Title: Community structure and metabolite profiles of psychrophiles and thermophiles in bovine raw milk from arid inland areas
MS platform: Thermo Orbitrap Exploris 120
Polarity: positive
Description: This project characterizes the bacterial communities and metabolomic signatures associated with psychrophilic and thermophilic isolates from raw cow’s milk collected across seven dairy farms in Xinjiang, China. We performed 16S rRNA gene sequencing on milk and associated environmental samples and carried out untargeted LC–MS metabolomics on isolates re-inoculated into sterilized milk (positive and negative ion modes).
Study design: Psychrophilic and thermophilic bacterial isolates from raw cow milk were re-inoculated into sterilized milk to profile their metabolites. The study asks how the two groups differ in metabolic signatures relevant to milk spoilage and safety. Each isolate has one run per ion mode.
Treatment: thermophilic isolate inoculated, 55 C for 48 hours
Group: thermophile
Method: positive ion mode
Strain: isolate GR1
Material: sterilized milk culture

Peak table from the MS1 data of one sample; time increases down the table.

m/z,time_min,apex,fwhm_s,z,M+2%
274.0929,5.37,6.5e4,8,-,-
291.2169,5.37,5.8e4,2,-,-
480.2448,5.37,5.2e4,1,-,-
886.5562,5.37,4.8e4,2,-,-
214.1807,5.37,4.8e4,7,-,-
135.0808,5.38,2.4e5,2,1,-
273.2543,5.38,1.5e5,4,1,-
387.3228,5.38,1.0e5,2,-,-
200.2378,5.38,7.6e4,3,-,-
227.1262,5.38,6.7e4,3,-,-
245.1754,5.38,5.7e4,3,-,-
267.9858,5.38,4.4e4,3,-,-
337.2643,5.38,8.5e4,3,-,-
321.9202,5.38,7.8e4,3,-,-
500.3805,5.38,6.0e4,4,-,-
645.4778,5.38,3.8e4,2,-,-
216.1015,5.39,6.1e4,2,-,-
384.6097,5.39,5.5e4,3,-,-
183.1020,5.39,4.0e4,4,-,-
222.1131,5.39,6.8e4,55,-,-
430.9887,5.39,4.9e4,10,-,-
355.9337,5.39,4.6e4,13,-,-
758.2236,5.39,4.1e4,12,-,-
272.2591,5.40,3.0e5,3,1,-
479.2932,5.40,2.4e5,3,1,-
362.3274,5.40,1.5e5,3,1,-
184.1700,5.40,4.1e4,3,-,-
957.5801,5.40,1.1e5,2,1,-
979.5613,5.40,8.0e4,2,1,-
424.1226,5.40,5.7e4,3,-,-
528.2650,5.40,5.2e4,2,-,-
248.1440,5.40,5.1e4,4,-,-
237.1492,5.41,5.3e4,4,-,-
503.8881,5.41,3.1e5,4,2,-
254.2121,5.41,1.8e5,3,-,-
272.2228,5.41,1.6e5,3,-,-
479.7948,5.41,1.3e5,3,2,-
195.1020,5.41,1.2e5,3,-,-
156.9664,5.41,4.3e4,17,-,-
268.2642,5.42,2.9e5,2,1,-
262.1786,5.42,2.0e5,3,1,-
430.6544,5.42,5.8e4,8,-,-
419.1671,5.42,5.2e4,3,-,-
294.2050,5.42,4.6e4,3,-,-
240.1965,5.42,1.4e5,2,-,-
192.1388,5.42,1.1e5,3,-,-
165.0914,5.42,6.6e4,3,-,-
200.1650,5.42,5.4e4,3,-,-
272.2955,5.43,2.9e5,3,1,-
221.1906,5.43,8.5e4,3,-,-
225.1321,5.44,5.8e4,29,-,-
390.3589,5.44,4.8e4,2,-,-
170.1544,5.44,4.6e4,3,-,-
485.2006,5.44,2.3e5,3,1,-
509.2771,5.44,2.1e5,2,1,-
346.3326,5.44,2.1e5,2,1,-
480.2453,5.44,6.2e4,2,-,-
531.2588,5.44,4.3e4,3,-,-
394.0372,5.45,4.9e4,4,-,-
463.2183,5.45,4.3e4,2,-,-
554.2359,5.45,1.5e5,3,1,-
244.1914,5.45,6.8e4,8,-,-
130.9667,5.45,4.6e4,11,-,-
148.9773,5.45,3.9e4,9,-,-
576.2182,5.46,7.8e4,3,-,-
442.7850,5.46,6.7e4,2,-,-
266.1736,5.46,4.4e4,5,-,-
321.5858,5.47,8.4e4,11,-,-
419.3379,5.47,1.2e5,3,1,-
203.1799,5.47,1.1e5,5,-,-
441.3198,5.47,3.9e4,2,-,-
287.0923,5.48,1.3e5,2,-,-
224.0631,5.48,8.7e4,3,-,-
181.1228,5.48,7.6e4,5,-,-
293.1016,5.48,4.4e4,2,-,-
225.0612,5.49,7.0e4,3,-,-
185.0814,5.49,6.0e4,2,-,-
901.5491,5.49,4.0e4,3,-,-
403.2945,5.49,3.9e4,2,-,-
327.1424,5.49,2.8e5,3,1,-
401.2968,5.49,8.3e4,3,-,-
424.3222,5.49,4.6e4,2,-,-
305.1602,5.50,1.8e5,3,-,-
175.1122,5.50,9.0e4,3,-,-
270.2799,5.50,8.9e4,3,-,-
259.1547,5.50,5.9e4,3,-,-
112.5198,5.50,7.0e4,2,-,-
431.2626,5.50,6.8e4,4,-,-
252.1390,5.50,6.3e4,2,-,-
391.2104,5.51,1.7e5,3,1,-
401.7982,5.51,4.9e4,4,-,-
321.1468,5.51,1.2e5,2,1,-
255.1598,5.51,7.1e4,3,-,-
426.3071,5.51,5.7e4,4,-,-
386.2550,5.51,4.9e4,2,-,-
402.3225,5.52,2.0e5,2,1,-
326.1640,5.52,3.8e4,3,-,-
286.3112,5.52,2.2e5,2,1,-
372.2445,5.52,5.7e4,3,-,-
179.1070,5.53,6.6e4,3,-,-
